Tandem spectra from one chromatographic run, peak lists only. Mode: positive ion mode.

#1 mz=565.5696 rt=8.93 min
minor (up to 20%): 563.3336	562.4438	562.3314	516.3525	389.2364	371.2412	328.3399	311.3080	309.3267	306.2078	302.2070	299.3055	291.2173	286.9995	284.2875	283.2788	281.2989	248.1666	224.1656	215.1377	203.0757	160.1265	141.1592	81.0307
major (over 20%): 565.5704	327.3412	310.3094	282.2783

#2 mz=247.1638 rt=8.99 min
minor (up to 20%): 232.0383	206.1314	189.1119	148.0779	121.0914
major (over 20%): 124.0866

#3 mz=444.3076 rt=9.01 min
minor (up to 20%): 440.4506	429.0964	407.3475	404.8499	376.9461	300.1579	299.1639	295.1803	284.8162	277.1140	274.9238	213.0213	201.8640	201.1675	111.1191	107.9638	93.0517
major (over 20%): 400.2482	399.2497	199.0699

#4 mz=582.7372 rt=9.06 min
minor (up to 20%): 241.9480
major (over 20%): 580.5519	579.5570	564.8624	564.5515	558.0216	535.5287	534.8919	466.2971	465.7955	462.2745	341.3246	326.1626	302.2071	294.1711	287.1836	283.2587	282.2828	268.0194	261.1797	248.9006	243.1659	240.8868	229.1414	228.8159	227.9262	117.0905	81.0324

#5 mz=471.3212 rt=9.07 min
minor (up to 20%): 469.3479	469.3136	469.2101	419.2314	413.3487	329.9982	325.9546	321.0720	300.8387	289.1646	251.0508	197.1161	162.9102	115.0730
major (over 20%): 471.3254

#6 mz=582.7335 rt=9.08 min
major (over 20%): 580.5584	563.5649	558.0154	557.9761	535.5220	517.9039	370.8163	302.2061	299.7312	299.3069	286.8657	282.2765	281.2973	273.1924	255.1514	247.8291	229.1441	228.8197	208.9689	200.1232	186.1211	173.1537	139.0703	117.0925	107.9528	97.0620	87.0425	81.0310

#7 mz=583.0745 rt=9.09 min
major (over 20%): 579.5435	558.0204	535.4772	531.0894	525.9722	497.3248	495.3238	467.3217	455.9953	419.1258	408.2429	393.9782	389.2714	362.9933	310.3151	290.9314	283.2868	282.2863	281.2798	280.2652	273.1804	255.1492	247.9295	212.9158	211.0524	179.1866	107.9689	99.0737

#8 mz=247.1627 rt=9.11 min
minor (up to 20%): 230.1427	206.1400	202.0842	189.1128	148.0920	148.0723	125.0879	124.0077	120.0807
major (over 20%): 247.1628	124.0861

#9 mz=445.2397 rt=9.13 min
minor (up to 20%): 443.2854	429.3415	427.0149	417.2849	402.3582	401.2531	400.2521	390.3908	360.2416	341.0209	340.2307	299.1698	275.8899	243.1021	231.2076	199.0791	184.8846	175.1326	89.0550	87.0498	84.0839	80.9491
major (over 20%): 445.2404	443.3425	399.2476

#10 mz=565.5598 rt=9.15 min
minor (up to 20%): 563.3747	327.3360	299.3065	283.2814	281.2966
major (over 20%): 565.5673	311.3144	310.3109	309.3262	282.2793

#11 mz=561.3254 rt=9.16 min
minor (up to 20%): 559.5128	515.3185	327.3345	311.3146	309.3256	299.3033	299.2827	283.2829	281.2923	162.9030
major (over 20%): 561.3195	559.3813	310.3110	282.2783

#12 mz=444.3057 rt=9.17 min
minor (up to 20%): 441.2857	425.3293	415.8576	400.2370	388.1079	376.0175	369.2013	348.9314	325.7880	311.1813	299.1646	255.7588	199.2015	174.8989	134.9956	107.9638	101.0907	87.0425
major (over 20%): 399.2507	199.0739

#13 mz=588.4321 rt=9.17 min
minor (up to 20%): 414.9626	394.9679	385.2174	340.9256	331.2311	310.2834	273.1745	267.9977	252.9292	193.1146	182.9723	140.0657	117.0875	81.0294
major (over 20%): 586.0461	585.0346	558.0261	421.2283	413.9667	391.9705	337.9798	321.1467	310.9969	245.9308	186.1243	177.1219	175.1320	168.9713

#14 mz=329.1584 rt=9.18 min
minor (up to 20%): 327.2172	283.1521	267.1714	226.9691	147.0775	142.1287	132.0348	124.0898
major (over 20%): 329.1543

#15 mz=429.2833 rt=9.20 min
minor (up to 20%): 427.2450	411.2650	410.9756	347.2094	317.0391	285.0795	280.1446	231.0918	184.0582	165.0871	149.0427	140.1103	90.9754
major (over 20%): 429.2787	427.3051

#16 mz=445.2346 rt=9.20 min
minor (up to 20%): 443.2591	402.1941	382.9672	343.1894	299.1270	260.1490	257.0819	227.0366	225.0410	221.0851	187.0246	169.0410	166.1269
major (over 20%): 443.3306	400.2521	399.2450	299.1614

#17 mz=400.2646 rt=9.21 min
minor (up to 20%): 301.1714	243.0988	200.0699	192.9048	143.0129	83.0849
major (over 20%): 299.1620	199.0726	101.0971

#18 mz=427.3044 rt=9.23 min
minor (up to 20%): 425.1747	424.4431	389.2027	388.0739	385.2197	365.2287	357.0023	354.3333	284.8208	233.1783	223.2113	196.9945	179.1507	168.0603	166.1702	123.1188	123.0429	105.0460
major (over 20%): 427.3023

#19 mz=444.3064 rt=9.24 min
minor (up to 20%): 442.3652	442.3306	415.2264	402.2449	400.2515	375.2216	367.1389	345.0924	341.1894	274.9297	258.8993	255.1344	239.0934	227.9985	149.0453	101.0971	83.0875
major (over 20%): 399.2487

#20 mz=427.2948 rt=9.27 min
major (over 20%): 425.1930	409.3881	384.8756	365.1525	315.2137	310.3175	261.1100	243.2871	227.0943	180.1814	166.1244	162.1320	142.0763	137.0618	97.1022	90.9763

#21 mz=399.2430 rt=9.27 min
minor (up to 20%): 397.0838	371.0430	355.2440	353.2402	309.9464	300.1586	299.1201	266.1721	229.9865	225.0886	157.1236	98.9824	83.0866	83.0741
major (over 20%): 399.2477	299.1620	199.0710	101.0964

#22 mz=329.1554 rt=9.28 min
minor (up to 20%): 327.3815	327.3292	327.2615	327.2008	310.3021	295.2285	284.8167	283.1519	271.1082	261.1437	257.1234	251.2108	235.8957	189.1243	165.1081
major (over 20%): 329.1580

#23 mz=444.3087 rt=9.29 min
minor (up to 20%): 441.3062	425.3186	400.2520	398.4198	371.2261	353.2468	341.1111	311.2756	301.1495	300.1792	274.2787	271.8315	249.0378	227.0271	204.9484	199.0688	190.9049	183.0600	173.0817	172.0915	164.1048	121.0285	113.0598	101.0961	95.1207	89.0564
major (over 20%): 399.2525	299.1593

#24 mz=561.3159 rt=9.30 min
minor (up to 20%): 559.1158	515.3168	394.0155	371.2211	327.3395	325.2095	311.3122	309.3277	282.2299	281.2929	230.8790	190.9013	175.1405	165.0956	80.9640
major (over 20%): 559.5165	559.3781	310.3130	299.3046	282.2784

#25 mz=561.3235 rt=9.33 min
minor (up to 20%): 559.5112	327.3465	311.3152	309.3300	299.3062	283.2862
major (over 20%): 561.3279	559.3763	310.3116	282.2802	281.2937

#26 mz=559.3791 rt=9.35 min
minor (up to 20%): 557.4427	557.3655	557.3072	541.3826	540.4019	515.3133	503.2931	430.2885	429.2922	349.2797	349.2515	327.0359	309.3250	301.0508	290.8273	289.0829	283.3092	283.2603	281.2602	241.1058	203.1268	190.8950	180.0956	149.1312	90.9766	87.0433	82.9456
major (over 20%): 559.3824

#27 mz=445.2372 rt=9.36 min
minor (up to 20%): 443.1512	440.0065	430.2993	429.2258	404.1454	400.2527	399.1478	360.0377	341.2072	334.1317	330.9745	327.8961	302.0983	299.1600	275.0857	242.8411	199.0742	178.8289	159.9736	143.0060	126.0046	107.9672	101.0927	98.9828
major (over 20%): 445.2387	443.3358	443.2981	399.2517

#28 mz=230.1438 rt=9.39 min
minor (up to 20%): 204.2585	190.8990	189.0711	184.8875	167.0582	147.1034	124.0852
major (over 20%): 230.1410	148.0864

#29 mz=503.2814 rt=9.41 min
minor (up to 20%): 501.3750	501.3100	501.2091	463.0416	458.2930	416.2533	411.2805	399.2297	342.1949	318.9458	297.1738	291.9920	271.2391	266.0063	233.9191	233.1097	232.0826	231.0434	197.1555	190.8967	165.9255	164.9133	101.0704
major (over 20%): 503.2807

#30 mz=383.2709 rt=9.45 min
minor (up to 20%): 381.3475	381.2329	369.1895	365.3117	361.7919	338.3364	322.1960	321.3149	316.9968	315.1858	303.1528	282.2784	254.9791	244.9718	234.2283	217.0441	167.0692	139.1319	93.0654	87.0465
major (over 20%): 383.2764

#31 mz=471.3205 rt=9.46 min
major (over 20%): 469.3916	469.3464	469.2835	469.2107	469.1624	468.3554	454.2322	447.8277	427.2851	424.3376	407.2975	399.2449	336.3039	311.1632	307.0851	303.0303	289.1679	224.9685	216.9564	177.0392	175.1337	103.0746	91.0650	90.9762

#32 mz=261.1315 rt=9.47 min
minor (up to 20%): 254.8887	243.9223	235.0928	226.1511	190.8699	186.0674	138.1012	134.0707
major (over 20%): 261.1297

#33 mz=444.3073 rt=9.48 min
minor (up to 20%): 442.3030	441.2756	427.3213	422.0223	413.8571	361.9242	359.0140	300.1651	299.1598	288.0047	282.0461	242.1309	213.0572	199.0758	165.1085	162.9972	153.0528	143.0122	107.0717	98.9827	90.9769
major (over 20%): 400.2574	399.2488

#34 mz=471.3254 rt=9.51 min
minor (up to 20%): 469.3904	469.2119	469.0881	468.3624	468.1439	464.5518	441.7238	440.7402	438.9744	423.3315	408.2298	403.8403	373.2110	353.2768	303.8381	285.8103	277.9085	237.1082	197.0337	190.9659	187.0372	177.1100	161.9573	147.1156	139.0742	83.0865	80.9439
major (over 20%): 471.3270

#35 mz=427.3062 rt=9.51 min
minor (up to 20%): 425.4235	425.3670	425.2845	424.3922	387.9678	386.7345	383.2141	381.2493	371.1657	369.8797	348.9907	259.1112	258.8889	248.1051	242.8471	226.2148	132.9879	131.0676	90.9742	86.0956
major (over 20%): 427.3035

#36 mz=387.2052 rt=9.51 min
minor (up to 20%): 385.3607	340.3517	283.1574	272.1463	218.9130	151.0437	107.9683	87.0417
major (over 20%): 385.2908	385.2531	385.2009	341.1969	339.3367	167.0460	86.0579	82.9460

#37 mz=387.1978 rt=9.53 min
minor (up to 20%): 385.3623	385.1831	382.2186	351.1552	342.7748	342.2031	341.1959	339.3474	338.3407	321.3383	303.1499	283.1597	252.9578	241.1012	170.9738	149.0691	125.1311	107.9639
major (over 20%): 387.1953	385.2567

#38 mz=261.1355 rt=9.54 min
major (over 20%): 255.7706	236.8771	226.8890	225.1061	201.0089	190.0915	176.0680	90.9755

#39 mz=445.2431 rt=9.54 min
minor (up to 20%): 443.4381	443.2892	440.5417	419.9807	403.1703	400.2510	399.2465	383.9157	345.1856	342.9885	341.1938	329.1608	318.1361	312.9653	300.1600	299.1608	277.1398	249.1341	234.1335	225.9770	219.0775	181.0805	143.0106	140.0689	124.9977
major (over 20%): 445.2405	443.3332

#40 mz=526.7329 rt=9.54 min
minor (up to 20%): 524.7876	524.6016	524.5670	524.3234	523.6014	523.2247	509.3904	481.3539	358.8121	356.0498	266.8802	229.8913	228.2006	227.1981	209.9099	192.9110	191.9017	188.9062	177.1203	162.0486	133.0865	120.0929	95.0839
major (over 20%): 190.9016

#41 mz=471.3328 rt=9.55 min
minor (up to 20%): 431.8857	427.2608	361.3129	355.1031	304.9825	301.1411	284.8196	265.2368	249.1126	209.1157	199.0749	190.9049	184.8882	163.0000
major (over 20%): 471.3287

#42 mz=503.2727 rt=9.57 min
minor (up to 20%): 501.7149	467.2924	456.0460	353.2339	302.8424	299.0573	255.2261	247.1634	245.9593	242.2810	190.8965	107.9686
major (over 20%): 501.3835	501.3470	501.1295	500.3992	465.0137	458.2949	457.2716	374.1345	371.1619	285.2791	267.0990	102.1229	101.0705	96.9205	82.9419

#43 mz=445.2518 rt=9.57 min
minor (up to 20%): 443.2642	443.0421	426.0625	400.4031	400.2543	399.1826	399.1053	398.8505	371.2262	343.7024	341.1940	301.1662	300.1541	297.9688	280.9832	278.9052	243.1025	242.8587	199.0714	175.1445	172.0358	147.1164	145.1219	124.9978
major (over 20%): 443.3306	399.2498	299.1635	101.0948

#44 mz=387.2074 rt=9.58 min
minor (up to 20%): 385.7026	385.3373	371.1818	345.2210	343.1577	341.7680	340.8377	339.3488	326.9106	325.9915	307.1651	277.9026	277.1743	219.0657	212.9082	155.0248	140.0741	120.0832	108.0856	89.0594	80.9452
major (over 20%): 385.2631	368.2775

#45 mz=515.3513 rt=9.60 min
minor (up to 20%): 513.5176	513.3453	512.5066	512.4210	512.3171	469.3168	467.3960	431.9964	358.0297	353.2255	311.8918	308.8191	299.0576	295.1139	290.8253	283.2582	256.2578	247.0145	216.9139	210.9745	190.9031	181.9435	170.9227	157.9957	151.0052	135.1151	131.0695
major (over 20%): 515.3575

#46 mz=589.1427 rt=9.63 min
minor (up to 20%): 587.4476	586.4001	586.0349	566.3826	565.8179	563.8149	558.0129	557.9903	550.3286	547.3834	499.0770	422.2426	413.9721	400.7742	321.1448	310.2811	307.1418	267.9358	262.8996	235.1639	206.9951	190.1080	158.9684	158.0977	112.0416	82.9440
major (over 20%): 587.5488	421.2333

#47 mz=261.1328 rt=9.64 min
minor (up to 20%): 259.2866	259.0598	244.1122	236.8790	233.0780	225.0935	199.0010	192.9973	168.0618	146.0694	133.0513
major (over 20%): 261.1325

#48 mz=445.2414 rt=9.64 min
minor (up to 20%): 443.2605	441.9512	429.1042	424.0478	418.0860	401.3555	400.2332	364.3613	333.0984	306.8160	300.1640	299.1566	278.1958	265.0786	255.1286	254.2145	251.1272	216.9201	213.0836	199.0802	107.9645	101.1031	99.0782	80.9468
major (over 20%): 445.2423	443.3335	399.2432

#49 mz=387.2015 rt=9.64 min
minor (up to 20%): 385.3442	385.1822	384.0516	383.7406	367.3429	351.0953	343.1867	342.1885	341.2016	328.9901	303.8083	301.9796	283.1520	257.1326	216.9298	205.1287	149.0168	117.9641	97.0676	89.0610	80.9449
major (over 20%): 387.2012	385.2917	385.2565

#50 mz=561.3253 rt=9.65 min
minor (up to 20%): 559.2344	558.3689	518.3041	516.3306	515.3248	322.9753	282.2711	184.8830	165.1121
major (over 20%): 561.3224	559.5211	559.3812	310.3109

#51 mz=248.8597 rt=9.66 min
minor (up to 20%): 247.1696	247.1046	230.0711	189.1171	148.0835	125.0897	83.0589	80.9483
major (over 20%): 124.0867

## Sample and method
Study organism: Homo sapiens
Mass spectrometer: maXis
Study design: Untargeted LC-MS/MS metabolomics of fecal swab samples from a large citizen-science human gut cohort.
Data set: AmericanGut3K dataset
